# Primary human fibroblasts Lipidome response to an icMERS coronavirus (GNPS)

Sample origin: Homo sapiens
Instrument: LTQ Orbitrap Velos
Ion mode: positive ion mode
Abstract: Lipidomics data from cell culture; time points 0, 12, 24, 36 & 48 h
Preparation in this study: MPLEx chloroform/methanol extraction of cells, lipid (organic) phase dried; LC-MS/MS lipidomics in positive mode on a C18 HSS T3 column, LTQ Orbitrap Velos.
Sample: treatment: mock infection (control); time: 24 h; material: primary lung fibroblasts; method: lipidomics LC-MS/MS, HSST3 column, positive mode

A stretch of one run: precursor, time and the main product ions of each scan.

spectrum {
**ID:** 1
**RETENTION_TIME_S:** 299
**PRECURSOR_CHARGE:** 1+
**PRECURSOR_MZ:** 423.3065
|mass|Relative|
|-----|-----|
|213.201|0.084|
|215.151|0.097|
|275.239|0.057|
|329.293|0.124|
|347.185|1.000|
|347.922|0.050|
|349.277|0.050|
|363.244|0.115|
|364.322|0.050|
|365.300|0.536|
|377.317|0.060|
|387.222|0.052|
|391.304|0.097|
|405.281|0.346|
}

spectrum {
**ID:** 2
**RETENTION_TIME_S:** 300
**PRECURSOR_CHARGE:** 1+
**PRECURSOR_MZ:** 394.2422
|mass|Relative|
|-----|-----|
|97.052|0.120|
|98.996|0.126|
|111.038|0.081|
|123.049|0.123|
|124.997|0.101|
|141.045|0.090|
|209.113|0.081|
|292.231|0.082|
|331.234|0.102|
|334.156|0.090|
|359.121|0.220|
|362.184|0.111|
|376.258|1.000|
|377.221|0.660|
}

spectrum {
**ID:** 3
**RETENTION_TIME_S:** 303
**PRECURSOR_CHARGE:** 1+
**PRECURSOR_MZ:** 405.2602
|mass|Relative|
|-----|-----|
|97.065|0.425|
|101.059|0.405|
|111.081|0.301|
|113.059|0.526|
|115.075|0.611|
|123.040|0.416|
|123.080|1.000|
|140.143|0.936|
|167.063|0.375|
|197.076|0.474|
|197.111|0.388|
|231.078|0.875|
|271.112|0.346|
|385.297|0.304|
}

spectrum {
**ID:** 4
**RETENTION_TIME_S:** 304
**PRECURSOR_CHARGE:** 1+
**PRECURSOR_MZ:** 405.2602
|mass|Relative|
|-----|-----|
|197.118|0.108|
|292.234|0.247|
|317.326|0.095|
|330.249|0.154|
|331.268|0.168|
|341.235|0.111|
|342.204|0.137|
|345.208|0.221|
|347.340|0.257|
|359.308|0.133|
|369.281|0.186|
|373.183|0.341|
|387.305|1.000|
|388.212|0.475|
}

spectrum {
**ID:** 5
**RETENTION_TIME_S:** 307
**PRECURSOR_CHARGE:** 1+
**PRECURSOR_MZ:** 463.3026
|mass|Relative|
|-----|-----|
|171.196|0.084|
|255.196|0.098|
|359.316|0.105|
|369.174|0.220|
|387.371|0.160|
|389.320|0.120|
|401.290|0.128|
|403.310|0.117|
|405.233|0.497|
|427.354|0.103|
|431.231|0.366|
|433.336|0.226|
|445.343|0.517|
|446.188|1.000|
}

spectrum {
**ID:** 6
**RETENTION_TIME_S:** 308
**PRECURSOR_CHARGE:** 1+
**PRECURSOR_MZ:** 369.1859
|mass|Relative|
|-----|-----|
|165.082|0.297|
|195.137|0.224|
|197.145|0.072|
|209.128|0.238|
|237.110|0.111|
|247.194|0.099|
|255.187|0.790|
|265.164|0.075|
|295.200|0.226|
|299.182|1.000|
|309.223|0.201|
|323.240|0.075|
|337.253|0.190|
|351.276|0.306|
}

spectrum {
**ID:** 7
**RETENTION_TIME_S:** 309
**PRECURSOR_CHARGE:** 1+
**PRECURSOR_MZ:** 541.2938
|mass|Relative|
|-----|-----|
|151.072|0.078|
|163.072|0.634|
|165.088|0.071|
|177.088|0.047|
|195.098|1.000|
|207.098|0.122|
|209.114|0.062|
|239.124|0.654|
|241.140|0.053|
|271.151|0.157|
|283.150|0.046|
|285.166|0.025|
|315.176|0.047|
|541.293|0.045|
}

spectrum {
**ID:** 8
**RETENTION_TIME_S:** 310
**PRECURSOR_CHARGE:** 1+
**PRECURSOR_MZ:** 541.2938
|mass|Relative|
|-----|-----|
|163.022|0.025|
|195.046|0.046|
|239.092|0.138|
|271.130|0.128|
|283.103|0.024|
|315.132|0.213|
|477.275|0.051|
|509.264|1.000|
|509.981|0.034|
}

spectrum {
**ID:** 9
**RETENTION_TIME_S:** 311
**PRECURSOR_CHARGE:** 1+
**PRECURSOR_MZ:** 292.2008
|mass|Relative|
|-----|-----|
|113.077|0.097|
|131.060|0.065|
|209.109|0.546|
|218.235|0.065|
|221.170|1.000|
|222.138|0.307|
|232.185|0.104|
|234.267|0.092|
|246.170|0.098|
|257.288|0.062|
|260.217|0.083|
|273.220|0.096|
|274.223|0.877|
|275.112|0.375|
}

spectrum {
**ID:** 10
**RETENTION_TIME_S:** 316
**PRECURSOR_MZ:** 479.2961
|mass|Relative|
|-----|-----|
|155.082|0.122|
|297.210|0.149|
|385.239|0.377|
|403.241|0.424|
|405.277|0.142|
|419.264|0.364|
|421.294|0.571|
|433.334|0.114|
|443.334|0.115|
|447.287|0.428|
|460.348|0.138|
|461.330|1.000|
|462.311|0.228|
|470.335|0.117|
}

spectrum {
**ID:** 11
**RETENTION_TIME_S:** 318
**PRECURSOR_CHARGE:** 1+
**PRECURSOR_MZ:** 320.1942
|mass|Relative|
|-----|-----|
|97.066|0.086|
|99.118|0.081|
|113.047|0.091|
|185.140|0.078|
|195.063|0.148|
|227.204|0.122|
|237.148|0.428|
|245.212|0.105|
|246.206|0.154|
|249.187|0.081|
|285.277|0.215|
|301.285|0.067|
|302.234|0.679|
|303.164|1.000|
}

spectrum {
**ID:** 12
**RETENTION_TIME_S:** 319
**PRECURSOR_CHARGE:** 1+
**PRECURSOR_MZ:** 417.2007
|mass|Relative|
|-----|-----|
|123.101|0.114|
|255.107|0.092|
|269.247|0.097|
|315.160|0.304|
|329.253|0.332|
|343.209|0.114|
|347.256|0.135|
|359.334|0.118|
|371.307|0.102|
|381.315|0.145|
|385.308|0.283|
|398.266|0.301|
|399.250|1.000|
|400.277|0.383|
}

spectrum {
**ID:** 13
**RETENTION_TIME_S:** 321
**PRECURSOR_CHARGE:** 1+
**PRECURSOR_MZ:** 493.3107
|mass|Relative|
|-----|-----|
|250.148|0.308|
|266.197|0.532|
|285.153|0.151|
|310.250|0.198|
|343.220|0.160|
|417.291|0.232|
|419.289|0.180|
|433.349|0.172|
|435.240|0.937|
|457.288|0.151|
|461.219|0.485|
|475.331|1.000|
|476.246|0.279|
|484.659|0.180|
}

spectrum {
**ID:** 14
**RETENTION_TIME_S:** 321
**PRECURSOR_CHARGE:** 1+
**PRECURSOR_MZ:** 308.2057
|mass|Relative|
|-----|-----|
|140.117|0.038|
|155.119|0.045|
|164.143|0.055|
|180.106|0.053|
|248.219|0.046|
|249.194|0.034|
|250.266|0.133|
|262.230|0.047|
|266.262|0.057|
|272.288|0.084|
|273.285|0.040|
|276.188|0.060|
|290.133|1.000|
|291.126|0.484|
}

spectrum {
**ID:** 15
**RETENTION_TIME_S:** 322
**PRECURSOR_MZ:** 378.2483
|mass|Relative|
|-----|-----|
|97.107|0.142|
|99.073|0.206|
|111.024|0.128|
|113.036|0.194|
|115.037|0.095|
|123.021|0.115|
|157.026|0.198|
|248.093|0.084|
|303.190|0.091|
|319.120|0.086|
|343.181|0.264|
|346.318|0.119|
|360.235|0.787|
|361.143|1.000|
}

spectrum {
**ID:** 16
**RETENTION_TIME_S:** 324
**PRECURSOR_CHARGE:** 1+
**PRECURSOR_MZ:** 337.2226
|mass|Relative|
|-----|-----|
|123.145|0.025|
|249.236|0.023|
|261.251|0.028|
|263.194|0.024|
|265.192|0.054|
|277.217|0.051|
|279.241|0.049|
|291.226|0.050|
|292.261|0.323|
|301.210|0.044|
|305.183|0.166|
|319.243|0.275|
|320.215|1.000|
|320.864|0.065|
}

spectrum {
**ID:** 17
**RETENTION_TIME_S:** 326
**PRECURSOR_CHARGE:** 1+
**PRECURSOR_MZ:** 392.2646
|mass|Relative|
|-----|-----|
|97.126|0.203|
|111.124|0.186|
|113.045|0.388|
|123.028|0.201|
|149.090|0.319|
|279.228|0.182|
|280.202|0.241|
|329.183|0.369|
|341.256|0.199|
|357.191|0.405|
|360.243|0.224|
|373.332|0.347|
|374.266|1.000|
|375.221|0.843|
}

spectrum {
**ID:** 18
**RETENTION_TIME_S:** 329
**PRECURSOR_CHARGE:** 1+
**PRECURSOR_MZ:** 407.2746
|mass|Relative|
|-----|-----|
|88.070|0.375|
|304.169|1.000|
|305.182|0.631|
|320.197|0.109|
|334.328|0.144|
|347.245|0.472|
|349.281|0.117|
|361.221|0.078|
|371.150|0.089|
|372.300|0.112|
|375.155|0.178|
|388.279|0.111|
|389.262|0.612|
|390.304|0.158|
}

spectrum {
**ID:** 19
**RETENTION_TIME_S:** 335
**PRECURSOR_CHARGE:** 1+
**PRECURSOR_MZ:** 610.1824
|mass|Relative|
|-----|-----|
|149.044|0.450|
|167.055|0.120|
|221.084|0.548|
|225.042|0.076|
|239.094|0.307|
|266.998|0.122|
|281.050|0.295|
|285.009|0.902|
|299.061|0.456|
|344.975|0.159|
|355.069|1.000|
|400.983|0.252|
|415.035|0.081|
|418.994|0.148|
}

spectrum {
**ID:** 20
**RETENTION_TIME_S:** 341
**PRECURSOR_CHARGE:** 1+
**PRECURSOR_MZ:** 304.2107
|mass|Relative|
|-----|-----|
|113.083|0.089|
|127.117|0.094|
|139.086|0.090|
|169.155|0.199|
|185.183|0.143|
|211.188|0.385|
|220.176|0.083|
|237.217|0.126|
|247.235|0.087|
|268.281|0.086|
|269.269|0.238|
|272.182|0.122|
|286.227|0.964|
|287.223|1.000|
}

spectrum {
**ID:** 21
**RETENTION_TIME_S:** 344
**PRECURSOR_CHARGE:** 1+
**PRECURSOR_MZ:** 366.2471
|mass|Relative|
|-----|-----|
|99.131|0.046|
|292.173|0.040|
|296.254|0.132|
|304.292|0.042|
|306.189|0.086|
|307.232|0.041|
|308.264|0.040|
|320.240|0.150|
|321.229|1.000|
|330.268|0.062|
|331.260|0.052|
|334.201|0.129|
|348.222|0.556|
|349.193|0.175|
}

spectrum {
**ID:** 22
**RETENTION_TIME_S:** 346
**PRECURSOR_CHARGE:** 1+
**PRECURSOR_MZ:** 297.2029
|mass|Relative|
|-----|-----|
|102.056|0.090|
|169.079|0.053|
|195.173|0.078|
|196.068|1.000|
|223.130|0.057|
|227.099|0.084|
|237.110|0.279|
|239.169|0.050|
|251.167|0.076|
|253.223|0.215|
|261.261|0.059|
|265.141|0.777|
|265.789|0.067|
|279.196|0.684|
}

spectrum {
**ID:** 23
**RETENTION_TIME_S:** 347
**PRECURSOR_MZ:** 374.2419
|mass|Relative|
|-----|-----|
|123.136|0.109|
|169.060|0.110|
|290.284|0.128|
|291.158|0.641|
|297.197|0.128|
|300.191|0.123|
|311.222|0.127|
|329.260|0.090|
|338.186|0.095|
|339.202|0.228|
|342.220|0.148|
|355.399|0.095|
|356.313|0.528|
|357.193|1.000|
}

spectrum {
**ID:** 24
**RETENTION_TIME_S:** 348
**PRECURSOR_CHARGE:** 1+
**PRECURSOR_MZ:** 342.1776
|mass|Relative|
|-----|-----|
|91.127|0.143|
|123.104|0.075|
|225.064|0.111|
|258.213|0.124|
|265.156|0.093|
|279.216|0.119|
|282.298|0.125|
|284.230|0.097|
|297.186|0.189|
|306.228|0.131|
|307.178|0.287|
|310.187|0.244|
|324.198|0.953|
|325.168|1.000|
}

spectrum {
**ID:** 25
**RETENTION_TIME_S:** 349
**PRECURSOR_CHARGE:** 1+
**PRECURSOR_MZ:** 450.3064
|mass|Relative|
|-----|-----|
|122.946|0.054|
|292.249|0.075|
|376.351|0.042|
|387.328|0.055|
|390.298|0.052|
|391.301|0.265|
|392.267|1.000|
|393.078|0.059|
|399.266|0.036|
|415.241|0.132|
|418.280|0.099|
|432.305|0.410|
|433.202|0.271|
|441.443|0.249|
}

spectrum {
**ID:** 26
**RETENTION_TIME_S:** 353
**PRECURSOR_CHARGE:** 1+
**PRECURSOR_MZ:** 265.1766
|mass|Relative|
|-----|-----|
|119.093|0.052|
|123.073|0.036|
|128.965|0.045|
|137.111|0.044|
|149.018|0.047|
|195.059|0.311|
|205.163|0.048|
|207.105|0.058|
|219.167|0.087|
|229.021|0.066|
|233.145|1.000|
|237.133|0.060|
|247.127|0.526|
|247.962|0.043|
}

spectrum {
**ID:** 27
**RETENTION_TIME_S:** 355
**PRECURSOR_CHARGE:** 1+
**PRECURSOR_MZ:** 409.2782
|mass|Relative|
|-----|-----|
|277.134|0.020|
|292.184|0.367|
|293.190|0.316|
|332.242|0.073|
|333.242|0.092|
|335.248|0.022|
|349.197|0.051|
|351.220|0.022|
|360.242|0.037|
|361.237|0.071|
|377.289|0.033|
|390.341|0.028|
|391.263|0.111|
|392.266|1.000|
}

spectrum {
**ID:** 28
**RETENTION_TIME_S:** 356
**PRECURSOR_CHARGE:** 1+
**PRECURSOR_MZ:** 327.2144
|mass|Relative|
|-----|-----|
|123.060|0.043|
|177.060|0.040|
|197.182|0.049|
|211.073|0.045|
|239.139|0.064|
|251.005|0.113|
|253.136|0.074|
|267.126|0.079|
|269.124|0.037|
|281.282|0.041|
|291.164|0.056|
|295.147|1.000|
|309.162|0.371|
|310.100|0.041|
}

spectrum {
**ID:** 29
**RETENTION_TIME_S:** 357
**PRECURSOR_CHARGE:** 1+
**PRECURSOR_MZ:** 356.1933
|mass|Relative|
|-----|-----|
|258.224|0.207|
|268.171|0.088|
|293.249|0.091|
|296.310|0.122|
|297.159|0.124|
|298.255|0.126|
|299.344|0.079|
|300.267|0.096|
|311.320|0.094|
|321.262|0.209|
|324.302|0.169|
|337.362|0.159|
|338.285|0.933|
|339.221|1.000|
}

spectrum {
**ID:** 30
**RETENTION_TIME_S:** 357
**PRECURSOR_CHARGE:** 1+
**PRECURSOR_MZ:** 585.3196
|mass|Relative|
|-----|-----|
|163.072|0.778|
|165.088|0.139|
|177.088|0.145|
|195.098|0.421|
|199.133|0.027|
|207.098|0.350|
|209.114|0.084|
|239.124|1.000|
|253.140|0.044|
|271.151|0.029|
|283.150|0.201|
|285.166|0.030|
|315.176|0.064|
|585.312|0.042|
}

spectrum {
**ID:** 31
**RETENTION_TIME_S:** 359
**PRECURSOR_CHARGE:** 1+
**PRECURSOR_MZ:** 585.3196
|mass|Relative|
|-----|-----|
|163.129|0.052|
|207.150|0.050|
|239.137|0.157|
|271.212|0.058|
|283.145|0.227|
|315.166|0.358|
|359.226|0.102|
|504.433|0.111|
|521.339|0.065|
|525.389|0.071|
|553.354|1.000|
|554.110|0.070|
|567.392|0.092|
|568.330|0.071|
}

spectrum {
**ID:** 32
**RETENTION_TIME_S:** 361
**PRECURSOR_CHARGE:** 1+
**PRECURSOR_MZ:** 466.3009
|mass|Relative|
|-----|-----|
|379.260|0.088|
|392.242|0.439|
|393.308|0.241|
|406.210|0.146|
|408.259|0.709|
|409.145|0.093|
|410.177|0.333|
|419.283|0.625|
|420.281|0.115|
|431.366|0.090|
|434.302|0.180|
|447.511|0.203|
|448.363|1.000|
|449.290|0.631|
}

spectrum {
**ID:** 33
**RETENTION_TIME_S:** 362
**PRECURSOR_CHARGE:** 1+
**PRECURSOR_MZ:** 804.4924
|mass|Relative|
|-----|-----|
|199.043|0.101|
|331.244|0.050|
|375.225|0.031|
|459.308|0.045|
|503.284|0.046|
|529.409|0.039|
|547.329|0.049|
|573.346|0.025|
|591.391|0.025|
|617.460|0.067|
|635.345|0.081|
|705.417|0.180|
|723.443|1.000|
|787.566|0.029|
}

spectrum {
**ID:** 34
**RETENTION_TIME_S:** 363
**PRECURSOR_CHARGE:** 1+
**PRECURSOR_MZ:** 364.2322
|mass|Relative|
|-----|-----|
|140.143|0.169|
|280.165|0.045|
|292.201|0.057|
|346.248|1.000|
}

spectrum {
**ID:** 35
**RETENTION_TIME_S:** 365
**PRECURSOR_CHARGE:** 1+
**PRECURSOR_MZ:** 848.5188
|mass|Relative|
|-----|-----|
|199.072|0.107|
|331.172|0.035|
|459.254|0.027|
|485.275|0.030|
|503.360|0.041|
|529.328|0.032|
|573.380|0.044|
|591.434|0.061|
|617.405|0.033|
|661.501|0.089|
|679.376|0.105|
|705.432|0.030|
|749.490|0.190|
|767.485|1.000|
}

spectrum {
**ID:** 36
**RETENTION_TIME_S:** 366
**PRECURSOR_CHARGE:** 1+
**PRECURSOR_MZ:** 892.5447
|mass|Relative|
|-----|-----|
|199.068|0.150|
|225.194|0.037|
|331.186|0.077|
|375.326|0.047|
|617.437|0.059|
|635.432|0.041|
|661.525|0.043|
|679.512|0.037|
|705.462|0.131|
|723.572|0.086|
|749.572|0.051|
|793.519|0.176|
|810.845|0.073|
|811.548|1.000|
}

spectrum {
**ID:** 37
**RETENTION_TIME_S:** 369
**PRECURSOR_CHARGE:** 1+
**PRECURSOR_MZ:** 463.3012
|mass|Relative|
|-----|-----|
|157.091|0.404|
|181.146|0.146|
|353.204|0.269|
|369.192|1.000|
|376.349|0.103|
|387.248|0.610|
|389.279|0.106|
|403.164|0.183|
|405.169|0.813|
|428.394|0.162|
|431.359|0.263|
|444.438|0.154|
|445.331|0.986|
|446.202|0.885|
}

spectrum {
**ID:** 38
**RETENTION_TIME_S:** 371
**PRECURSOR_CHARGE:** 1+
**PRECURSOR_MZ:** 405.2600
|mass|Relative|
|-----|-----|
|329.257|0.132|
|331.339|0.075|
|345.297|0.170|
|347.288|0.147|
|359.280|0.122|
|360.169|0.438|
|361.323|0.071|
|363.198|0.056|
|369.372|0.149|
|370.337|0.070|
|373.181|0.341|
|386.365|0.150|
|387.244|0.783|
|388.158|1.000|
}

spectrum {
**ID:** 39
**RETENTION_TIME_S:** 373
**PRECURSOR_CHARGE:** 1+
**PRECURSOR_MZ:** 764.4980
|mass|Relative|
|-----|-----|
|199.042|0.269|
|225.125|0.034|
|243.106|0.035|
|331.168|0.119|
|375.185|0.044|
|419.234|0.036|
|489.337|0.032|
|507.322|0.039|
|577.362|0.075|
|579.694|0.030|
|595.439|0.070|
|665.552|0.102|
|683.436|1.000|
|747.456|0.030|
}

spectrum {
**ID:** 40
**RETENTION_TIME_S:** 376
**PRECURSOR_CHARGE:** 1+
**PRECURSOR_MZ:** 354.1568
|mass|Relative|
|-----|-----|
|222.200|0.130|
|256.236|0.074|
|270.102|0.066|
|271.163|0.093|
|280.145|0.128|
|293.229|0.088|
|294.266|0.088|
|295.368|0.068|
|296.263|0.149|
|318.346|0.106|
|322.264|0.105|
|335.336|0.194|
|336.260|1.000|
|337.314|0.232|
}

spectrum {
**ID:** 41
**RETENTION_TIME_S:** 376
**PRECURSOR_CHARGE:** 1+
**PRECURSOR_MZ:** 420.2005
|mass|Relative|
|-----|-----|
|99.050|0.088|
|123.162|0.082|
|283.102|0.128|
|292.194|0.263|
|318.192|0.187|
|344.286|0.196|
|362.261|0.256|
|374.307|0.323|
|375.266|0.804|
|385.293|0.223|
|388.270|0.088|
|401.340|0.085|
|402.317|0.700|
|403.215|1.000|
}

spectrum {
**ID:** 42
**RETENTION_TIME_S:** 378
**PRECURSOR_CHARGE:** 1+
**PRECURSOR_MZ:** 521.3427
|mass|Relative|
|-----|-----|
|123.052|0.164|
|181.096|0.233|
|215.064|0.660|
|295.258|0.117|
|339.244|0.493|
|409.084|0.172|
|427.322|0.228|
|445.230|1.000|
|461.295|0.161|
|463.346|0.698|
|489.303|0.555|
|491.442|0.156|
|503.400|0.407|
|504.351|0.171|
}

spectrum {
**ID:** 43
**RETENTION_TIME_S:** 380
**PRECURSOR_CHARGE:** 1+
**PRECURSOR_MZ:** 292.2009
|mass|Relative|
|-----|-----|
|163.150|0.065|
|164.174|0.074|
|209.121|0.712|
|218.199|0.105|
|232.221|0.101|
|233.238|0.094|
|234.190|0.103|
|236.233|0.067|
|246.239|0.062|
|256.196|0.079|
|260.251|0.107|
|273.246|0.228|
|274.216|1.000|
|275.173|0.303|
}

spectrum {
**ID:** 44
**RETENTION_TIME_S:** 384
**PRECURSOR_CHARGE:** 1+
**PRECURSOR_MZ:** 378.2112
|mass|Relative|
|-----|-----|
|97.058|0.145|
|99.053|0.212|
|102.097|0.536|
|111.082|0.105|
|113.013|0.151|
|123.036|0.093|
|292.290|0.388|
|294.225|0.134|
|304.230|0.328|
|318.320|0.092|
|332.230|0.097|
|346.189|0.129|
|360.230|1.000|
|361.163|0.714|
}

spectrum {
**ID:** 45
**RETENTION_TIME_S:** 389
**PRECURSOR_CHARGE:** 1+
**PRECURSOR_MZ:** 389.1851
|mass|Relative|
|-----|-----|
|105.058|1.000|
|106.048|0.564|
|107.027|0.128|
|126.989|0.134|
|127.973|0.085|
|264.040|0.105|
|265.167|0.208|
|267.078|0.112|
|271.112|0.103|
|282.079|0.304|
|283.063|0.450|
|333.193|0.493|
|370.237|0.106|
|371.252|0.346|
}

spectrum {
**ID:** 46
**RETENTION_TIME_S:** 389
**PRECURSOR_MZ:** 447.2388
|mass|Relative|
|-----|-----|
|105.070|0.179|
|165.055|0.077|
|181.023|0.999|
|216.123|0.106|
|217.125|0.069|
|255.120|0.087|
|277.175|0.095|
|289.104|1.000|
|360.226|0.067|
|387.212|0.064|
|399.191|0.143|
|400.194|0.514|
|402.236|0.442|
|447.234|0.493|
}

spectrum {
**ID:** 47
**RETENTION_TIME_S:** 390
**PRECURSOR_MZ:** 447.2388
|mass|Relative|
|-----|-----|
|289.085|0.911|
|345.267|0.176|
|376.315|0.304|
|387.207|0.907|
|388.255|0.940|
|389.283|0.304|
|399.239|0.491|
|400.323|0.280|
|402.304|0.459|
|415.233|0.462|
|428.341|0.206|
|429.311|0.970|
|430.328|0.288|
|431.145|1.000|
}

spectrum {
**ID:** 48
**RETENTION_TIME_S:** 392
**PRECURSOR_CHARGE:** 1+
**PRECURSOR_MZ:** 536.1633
|mass|Relative|
|-----|-----|
|149.045|0.524|
|167.055|0.141|
|195.098|0.041|
|221.084|0.105|
|223.063|0.099|
|239.094|0.064|
|281.050|0.618|
|299.061|1.000|
|309.203|0.081|
|326.965|0.046|
|341.017|0.090|
|344.976|0.203|
|359.028|0.147|
|415.036|0.473|
}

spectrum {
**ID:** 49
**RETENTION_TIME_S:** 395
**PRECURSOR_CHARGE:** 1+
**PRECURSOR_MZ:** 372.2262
|mass|Relative|
|-----|-----|
|270.176|0.047|
|288.145|1.000|
|289.154|0.110|
|298.151|0.028|
|309.280|0.044|
|312.261|0.048|
|326.241|0.034|
|327.151|0.161|
|337.235|0.063|
|340.158|0.042|
|354.223|0.410|
|355.175|0.834|
|356.018|0.023|
|372.224|0.196|
}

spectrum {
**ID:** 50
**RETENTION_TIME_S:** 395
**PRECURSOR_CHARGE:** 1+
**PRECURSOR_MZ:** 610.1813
|mass|Relative|
|-----|-----|
|149.045|0.164|
|167.055|0.044|
|221.084|0.246|
|239.094|0.149|
|266.998|0.036|
|281.051|0.134|
|285.009|0.278|
|299.061|0.195|
|344.976|0.042|
|355.069|1.000|
|400.984|0.106|
|415.036|0.089|
|418.994|0.068|
|489.054|0.023|
}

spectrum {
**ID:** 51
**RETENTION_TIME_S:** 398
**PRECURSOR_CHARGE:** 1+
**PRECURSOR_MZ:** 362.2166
|mass|Relative|
|-----|-----|
|97.060|0.146|
|99.036|0.157|
|101.094|0.089|
|111.151|0.101|
|113.040|0.134|
|123.068|0.121|
|157.018|0.154|
|169.097|0.152|
|279.119|0.089|
|292.218|0.109|
|327.244|0.103|
|343.335|0.079|
|344.275|1.000|
|345.159|0.922|
}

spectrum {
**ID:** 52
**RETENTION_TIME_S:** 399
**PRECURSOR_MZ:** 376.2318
|mass|Relative|
|-----|-----|
|140.143|0.280|
|191.106|0.978|
|209.116|1.000|
|292.164|0.165|
|293.185|0.178|
|320.196|0.504|
|329.207|0.502|
|330.211|0.354|
|358.242|0.320|
}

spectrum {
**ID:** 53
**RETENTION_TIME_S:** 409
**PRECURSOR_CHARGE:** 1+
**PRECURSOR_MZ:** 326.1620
|mass|Relative|
|-----|-----|
|207.091|0.074|
|238.248|0.069|
|243.076|0.847|
|252.112|0.166|
|268.191|0.080|
|270.275|0.082|
|280.245|0.086|
|281.167|0.148|
|284.208|0.234|
|291.219|0.072|
|294.239|0.158|
|307.275|0.079|
|308.183|1.000|
|309.168|0.509|
}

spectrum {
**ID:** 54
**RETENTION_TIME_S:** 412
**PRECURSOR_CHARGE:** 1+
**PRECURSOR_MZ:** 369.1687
|mass|Relative|
|-----|-----|
|105.023|1.000|
|111.034|0.029|
|119.003|0.039|
|185.030|0.044|
|196.939|0.042|
|233.045|0.081|
|249.065|0.198|
|263.051|0.068|
|293.119|0.038|
|295.226|0.056|
|309.159|0.130|
|311.190|0.038|
|337.231|0.053|
|351.217|0.178|
}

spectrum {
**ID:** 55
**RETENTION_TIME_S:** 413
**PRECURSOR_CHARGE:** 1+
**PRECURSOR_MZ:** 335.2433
|mass|Relative|
|-----|-----|
|123.073|0.114|
|233.122|0.428|
|250.202|0.148|
|251.158|0.537|
|265.289|0.101|
|275.253|0.097|
|277.186|0.207|
|289.244|0.106|
|293.219|0.153|
|299.339|0.203|
|303.278|0.134|
|307.204|0.125|
|317.227|1.000|
|318.264|0.085|
}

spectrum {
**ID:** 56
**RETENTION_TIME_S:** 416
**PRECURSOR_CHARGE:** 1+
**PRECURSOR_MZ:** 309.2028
|mass|Relative|
|-----|-----|
|123.063|0.064|
|195.184|0.073|
|207.250|0.073|
|209.125|0.061|
|239.188|0.089|
|249.165|0.064|
|251.162|0.174|
|253.266|0.067|
|263.286|0.099|
|267.262|0.085|
|273.233|0.103|
|277.200|0.967|
|291.224|1.000|
|292.268|0.066|
}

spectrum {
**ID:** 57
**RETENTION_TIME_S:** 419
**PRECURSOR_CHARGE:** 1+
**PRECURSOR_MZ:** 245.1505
|mass|Relative|
|-----|-----|
|123.095|0.122|
|149.036|0.208|
|173.067|0.186|
|175.131|0.173|
|185.206|0.164|
|187.099|0.453|
|189.143|0.183|
|199.203|0.133|
|201.223|0.341|
|203.119|0.789|
|213.072|0.141|
|217.133|0.685|
|227.119|1.000|
|228.168|0.928|
}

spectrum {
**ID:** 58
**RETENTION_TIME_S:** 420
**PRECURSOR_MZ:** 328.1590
|mass|Relative|
|-----|-----|
|179.073|0.392|
|230.288|0.075|
|245.084|0.087|
|251.090|0.070|
|252.023|0.097|
|256.084|0.414|
|265.139|0.089|
|270.226|0.096|
|283.195|0.077|
|284.166|0.130|
|293.174|0.228|
|296.150|0.175|
|310.224|0.632|
|311.185|1.000|
}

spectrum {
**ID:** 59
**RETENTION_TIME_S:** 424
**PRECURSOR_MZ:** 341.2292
|mass|Relative|
|-----|-----|
|123.112|0.035|
|139.107|0.024|
|169.127|0.031|
|239.092|0.098|
|240.092|0.088|
|253.173|0.058|
|265.192|0.058|
|277.181|0.119|
|281.242|0.055|
|295.196|0.061|
|305.223|0.137|
|309.235|1.000|
|323.222|0.329|
|324.174|0.041|
}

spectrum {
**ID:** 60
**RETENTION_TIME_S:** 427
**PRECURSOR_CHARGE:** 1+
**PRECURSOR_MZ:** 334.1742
|mass|Relative|
|-----|-----|
|250.130|1.000|
|251.071|0.116|
|306.199|0.135|
|316.232|0.085|
|317.258|0.034|
}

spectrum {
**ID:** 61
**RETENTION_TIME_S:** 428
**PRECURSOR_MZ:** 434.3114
|mass|Relative|
|-----|-----|
|123.053|0.035|
|143.002|0.035|
|292.227|0.197|
|350.256|0.037|
|371.294|0.044|
|374.347|0.044|
|376.296|1.000|
|377.328|0.041|
|388.244|0.114|
|389.236|0.566|
|392.275|0.327|
|406.431|0.035|
|416.287|0.219|
|417.262|0.152|
}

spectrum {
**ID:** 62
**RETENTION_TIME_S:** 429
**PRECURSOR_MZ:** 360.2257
|mass|Relative|
|-----|-----|
|99.093|0.053|
|277.104|0.150|
|283.200|0.079|
|297.270|0.086|
|302.231|0.190|
|303.163|0.823|
|304.210|0.294|
|314.165|0.046|
|315.182|0.098|
|325.191|0.180|
|328.185|0.092|
|341.296|0.061|
|342.254|1.000|
|343.230|0.813|
}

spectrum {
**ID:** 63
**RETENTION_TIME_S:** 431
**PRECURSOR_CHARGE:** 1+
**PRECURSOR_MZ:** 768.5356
|mass|Relative|
|-----|-----|
|393.474|0.423|
|467.436|0.290|
|496.350|0.281|
|597.917|0.472|
|654.448|0.273|
|670.647|0.281|
|680.518|0.278|
|708.511|0.731|
|709.753|0.368|
|732.454|0.655|
|733.485|0.321|
|750.349|1.000|
|751.482|0.801|
|752.123|0.300|
}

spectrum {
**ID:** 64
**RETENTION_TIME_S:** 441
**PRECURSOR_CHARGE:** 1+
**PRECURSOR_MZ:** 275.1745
|mass|Relative|
|-----|-----|
|137.121|0.056|
|149.001|0.070|
|153.104|0.055|
|201.224|0.034|
|215.147|0.120|
|217.200|0.094|
|218.158|0.083|
|219.118|1.000|
|229.214|0.100|
|233.206|0.073|
|243.097|0.047|
|247.127|0.152|
|257.177|0.375|
|258.156|0.036|
}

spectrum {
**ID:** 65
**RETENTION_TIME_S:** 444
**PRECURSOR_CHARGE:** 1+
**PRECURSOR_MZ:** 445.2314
|mass|Relative|
|-----|-----|
|253.175|0.064|
|261.211|0.051|
|341.189|0.101|
|369.430|0.086|
|371.450|0.073|
|376.304|0.076|
|377.395|0.102|
|385.292|0.042|
|409.344|0.105|
|413.305|0.160|
|426.372|0.071|
|427.345|0.250|
|428.371|0.122|
|429.191|1.000|
}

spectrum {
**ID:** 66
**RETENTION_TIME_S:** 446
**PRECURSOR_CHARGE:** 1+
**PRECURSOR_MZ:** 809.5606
|mass|Relative|
|-----|-----|
|376.295|0.120|
|416.296|0.124|
|432.281|0.135|
|433.260|0.165|
|434.233|1.000|
|435.135|0.057|
|471.352|0.057|
|540.610|0.059|
|624.635|0.050|
|735.359|0.090|
|763.377|0.055|
|765.944|0.087|
|777.505|0.125|
|791.265|0.181|
}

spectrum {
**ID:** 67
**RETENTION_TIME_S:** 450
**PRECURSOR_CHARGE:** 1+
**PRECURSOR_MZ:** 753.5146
|mass|Relative|
|-----|-----|
|376.294|0.571|
|377.285|1.000|
|378.261|0.562|
}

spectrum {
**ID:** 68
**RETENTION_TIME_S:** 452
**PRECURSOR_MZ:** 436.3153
|mass|Relative|
|-----|-----|
|131.863|0.026|
|146.090|0.028|
|146.180|0.026|
|185.070|0.034|
|185.988|0.025|
|203.093|0.031|
|227.254|0.034|
|258.174|0.033|
|302.172|0.049|
|376.259|0.119|
|377.261|1.000|
|378.263|0.043|
}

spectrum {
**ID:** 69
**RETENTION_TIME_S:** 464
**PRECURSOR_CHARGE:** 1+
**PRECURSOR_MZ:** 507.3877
|mass|Relative|
|-----|-----|
|114.146|0.023|
|130.124|0.020|
|132.081|1.000|
|376.255|0.195|
|377.339|0.038|
|378.367|0.021|
|395.266|0.044|
|420.306|0.023|
|447.267|0.037|
|448.313|0.023|
|449.402|0.048|
|475.424|0.057|
|489.375|0.123|
|490.288|0.049|
}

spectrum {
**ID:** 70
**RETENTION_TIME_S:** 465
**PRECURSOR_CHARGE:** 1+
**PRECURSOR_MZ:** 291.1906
|mass|Relative|
|-----|-----|
|149.175|0.210|
|163.125|0.111|
|189.217|0.091|
|209.144|0.514|
|218.186|0.092|
|231.179|0.154|
|233.233|0.109|
|235.210|0.111|
|245.235|0.168|
|255.171|0.113|
|259.285|0.102|
|263.198|0.124|
|273.283|1.000|
|274.213|0.428|
}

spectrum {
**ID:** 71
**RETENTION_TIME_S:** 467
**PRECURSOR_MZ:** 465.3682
|mass|Relative|
|-----|-----|
|253.228|0.051|
|335.033|0.063|
|347.255|0.052|
|351.374|0.041|
|361.229|0.042|
|376.275|0.731|
|377.273|0.791|
|378.287|1.000|
|405.293|0.097|
|407.315|0.041|
|429.406|0.055|
|433.299|0.075|
|446.537|0.054|
|447.375|0.232|
}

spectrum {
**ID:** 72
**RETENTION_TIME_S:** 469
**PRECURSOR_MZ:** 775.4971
|mass|Relative|
|-----|-----|
|398.262|0.593|
|399.258|1.000|
|400.262|0.629|
|758.578|0.050|
}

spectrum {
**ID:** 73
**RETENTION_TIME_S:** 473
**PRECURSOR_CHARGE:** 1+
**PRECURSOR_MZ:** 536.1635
|mass|Relative|
|-----|-----|
|149.044|0.588|
|151.072|0.047|
|167.055|0.155|
|221.084|0.109|
|223.063|0.100|
|225.042|0.057|
|239.094|0.065|
|281.050|0.633|
|299.061|1.000|
|326.964|0.074|
|341.017|0.085|
|344.975|0.267|
|359.027|0.144|
|415.035|0.352|
}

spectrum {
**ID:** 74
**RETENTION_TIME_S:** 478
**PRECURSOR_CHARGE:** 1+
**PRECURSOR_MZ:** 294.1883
|mass|Relative|
|-----|-----|
|192.173|0.024|
|209.140|0.834|
|210.143|1.000|
|211.059|0.255|
|219.142|0.074|
|220.155|0.031|
|275.223|0.234|
|276.184|0.273|
|277.225|0.029|
}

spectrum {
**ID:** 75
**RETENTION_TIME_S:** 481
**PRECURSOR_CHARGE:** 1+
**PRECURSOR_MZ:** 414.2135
|mass|Relative|
|-----|-----|
|270.284|0.061|
|285.125|0.062|
|312.357|0.071|
|327.171|0.086|
|339.384|0.091|
|351.327|0.110|
|354.330|0.070|
|355.236|0.068|
|369.403|0.088|
|379.357|0.253|
|382.285|0.095|
|395.351|0.237|
|396.358|0.549|
|397.318|1.000|
}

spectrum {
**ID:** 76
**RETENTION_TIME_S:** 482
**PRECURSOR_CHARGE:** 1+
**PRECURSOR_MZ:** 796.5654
|mass|Relative|
|-----|-----|
|398.426|0.343|
|399.313|0.734|
|494.426|0.365|
|534.393|0.251|
|664.602|0.337|
|707.650|0.262|
|721.538|0.369|
|732.790|0.284|
|760.547|0.253|
|761.643|0.270|
|762.529|0.386|
|764.356|0.718|
|778.564|1.000|
|788.033|0.260|
}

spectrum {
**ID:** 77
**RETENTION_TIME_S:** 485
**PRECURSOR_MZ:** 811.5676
|mass|Relative|
|-----|-----|
|208.005|0.177|
|398.310|0.207|
|434.403|0.306|
|435.327|0.281|
|436.329|1.000|
|437.204|0.183|
|467.301|0.130|
|604.595|0.275|
|626.703|0.664|
|681.490|0.116|
|722.152|0.133|
|724.604|0.143|
|779.681|0.421|
|794.581|0.111|
}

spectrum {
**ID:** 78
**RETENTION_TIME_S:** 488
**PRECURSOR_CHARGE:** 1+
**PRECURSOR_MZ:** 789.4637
|mass|Relative|
|-----|-----|
|103.039|0.074|
|105.070|0.020|
|121.064|0.028|
|171.137|0.156|
|172.140|0.058|
|184.073|0.042|
|376.257|0.043|
|414.205|1.000|
|432.216|0.168|
|604.538|0.111|
|789.454|0.054|
}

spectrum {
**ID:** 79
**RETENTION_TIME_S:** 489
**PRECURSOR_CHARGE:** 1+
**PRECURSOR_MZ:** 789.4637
|mass|Relative|
|-----|-----|
|414.197|1.000|
|415.168|0.047|
|603.577|0.073|
|604.590|0.384|
|771.658|0.042|
|772.603|0.127|
}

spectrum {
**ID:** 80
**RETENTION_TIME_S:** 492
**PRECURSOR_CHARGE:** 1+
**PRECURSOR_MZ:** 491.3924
|mass|Relative|
|-----|-----|
|116.146|1.000|
|357.113|0.030|
|376.338|0.939|
|379.383|0.053|
|390.463|0.027|
|415.397|0.030|
|417.431|0.028|
|431.153|0.143|
|433.363|0.185|
|455.357|0.055|
|459.240|0.104|
|473.387|0.373|
|474.351|0.141|
|482.836|0.077|
}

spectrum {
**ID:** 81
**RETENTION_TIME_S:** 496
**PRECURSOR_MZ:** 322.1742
|mass|Relative|
|-----|-----|
|123.115|0.083|
|220.124|0.121|
|238.143|0.281|
|248.169|0.232|
|250.317|0.121|
|261.315|0.105|
|266.196|0.449|
|276.241|0.115|
|286.223|0.084|
|290.259|0.306|
|291.341|0.125|
|303.234|0.460|
|304.207|1.000|
|305.288|0.172|
}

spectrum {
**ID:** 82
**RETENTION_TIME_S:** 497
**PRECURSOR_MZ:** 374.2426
|mass|Relative|
|-----|-----|
|290.231|0.282|
|291.228|0.063|
|297.188|0.066|
|298.181|0.142|
|300.295|0.065|
|310.220|0.109|
|311.260|0.086|
|314.278|0.066|
|317.199|0.084|
|318.185|0.283|
|339.326|0.168|
|342.229|0.113|
|356.238|1.000|
|357.173|0.697|
}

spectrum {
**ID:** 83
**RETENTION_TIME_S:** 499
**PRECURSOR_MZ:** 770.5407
|mass|Relative|
|-----|-----|
|291.210|0.413|
|395.393|0.438|
|415.314|0.292|
|416.342|0.279|
|510.816|0.332|
|579.299|0.280|
|635.471|0.323|
|712.661|0.401|
|713.990|0.288|
|735.583|0.351|
|736.695|0.317|
|738.181|0.489|
|752.672|0.938|
|753.603|1.000|
}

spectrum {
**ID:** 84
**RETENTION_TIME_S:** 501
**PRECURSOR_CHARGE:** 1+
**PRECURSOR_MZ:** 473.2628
|mass|Relative|
|-----|-----|
|102.060|0.468|
|184.157|0.235|
|253.237|0.199|
|265.164|0.319|
|413.367|0.248|
|415.402|0.261|
|425.353|0.478|
|426.398|0.199|
|437.259|0.195|
|440.159|0.206|
|441.321|0.423|
|454.427|0.202|
|455.307|1.000|
|456.280|0.674|
}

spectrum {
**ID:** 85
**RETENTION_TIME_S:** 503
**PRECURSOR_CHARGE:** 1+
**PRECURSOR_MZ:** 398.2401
|mass|Relative|
|-----|-----|
|323.254|0.026|
|326.281|0.036|
|337.314|0.032|
|338.179|0.049|
|339.298|0.047|
|340.301|0.045|
|342.286|0.028|
|352.283|0.027|
|353.238|0.033|
|363.294|0.093|
|366.308|0.086|
|379.413|0.080|
|380.275|1.000|
|381.254|0.283|
}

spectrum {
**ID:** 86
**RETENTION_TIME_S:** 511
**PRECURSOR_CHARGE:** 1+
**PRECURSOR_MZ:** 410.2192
|mass|Relative|
|-----|-----|
|156.131|0.179|
|254.194|0.163|
|280.273|0.117|
|308.217|0.188|
|309.169|0.416|
|320.310|0.111|
|326.173|0.200|
|327.170|0.295|
|336.203|0.238|
|349.250|0.105|
|376.429|0.124|
|391.300|0.455|
|392.288|1.000|
|393.261|0.265|
}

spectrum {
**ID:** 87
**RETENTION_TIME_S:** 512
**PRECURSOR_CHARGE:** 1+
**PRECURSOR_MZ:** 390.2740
|mass|Relative|
|-----|-----|
|292.234|0.076|
|293.239|0.172|
|302.285|0.078|
|306.229|0.477|
|307.245|0.446|
|308.218|0.105|
|316.260|0.187|
|330.380|0.074|
|355.213|0.097|
|358.259|0.077|
|360.393|0.114|
|371.358|0.103|
|372.318|1.000|
|373.215|0.317|
}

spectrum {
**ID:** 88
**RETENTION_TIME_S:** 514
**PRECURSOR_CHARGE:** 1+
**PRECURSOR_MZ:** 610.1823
|mass|Relative|
|-----|-----|
|149.044|0.481|
|167.055|0.125|
|221.084|0.544|
|225.042|0.079|
|239.094|0.334|
|266.998|0.134|
|281.050|0.311|
|285.009|0.978|
|299.061|0.501|
|344.975|0.155|
|355.069|1.000|
|400.983|0.282|
|415.035|0.081|
|418.994|0.163|
}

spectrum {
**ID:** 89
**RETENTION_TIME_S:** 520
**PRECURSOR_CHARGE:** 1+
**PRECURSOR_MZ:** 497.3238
|mass|Relative|
|-----|-----|
|240.155|0.088|
|367.275|0.099|
|379.261|0.119|
|409.257|0.104|
|410.267|1.000|
|423.381|0.236|
|437.224|0.282|
|439.371|0.330|
|453.344|0.093|
|461.319|0.117|
|465.328|0.367|
|479.359|0.792|
|480.344|0.292|
|497.324|0.282|
}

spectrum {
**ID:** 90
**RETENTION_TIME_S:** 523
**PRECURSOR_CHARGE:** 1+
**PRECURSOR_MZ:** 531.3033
|mass|Relative|
|-----|-----|
|376.324|0.913|
|387.195|0.352|
|391.384|0.224|
|415.291|0.189|
|418.362|0.252|
|457.411|0.186|
|471.330|0.395|
|473.366|0.326|
|484.393|0.280|
|485.380|0.224|
|496.286|0.207|
|499.317|0.464|
|513.421|1.000|
|514.372|0.453|
}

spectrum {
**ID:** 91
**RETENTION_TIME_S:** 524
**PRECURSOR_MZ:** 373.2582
|mass|Relative|
|-----|-----|
|255.100|0.074|
|271.150|0.047|
|297.168|0.053|
|299.211|0.090|
|313.192|0.126|
|315.298|0.049|
|316.281|0.081|
|317.133|1.000|
|327.168|0.144|
|338.260|0.046|
|341.237|0.095|
|355.229|0.843|
|356.146|0.572|
|359.236|0.121|
}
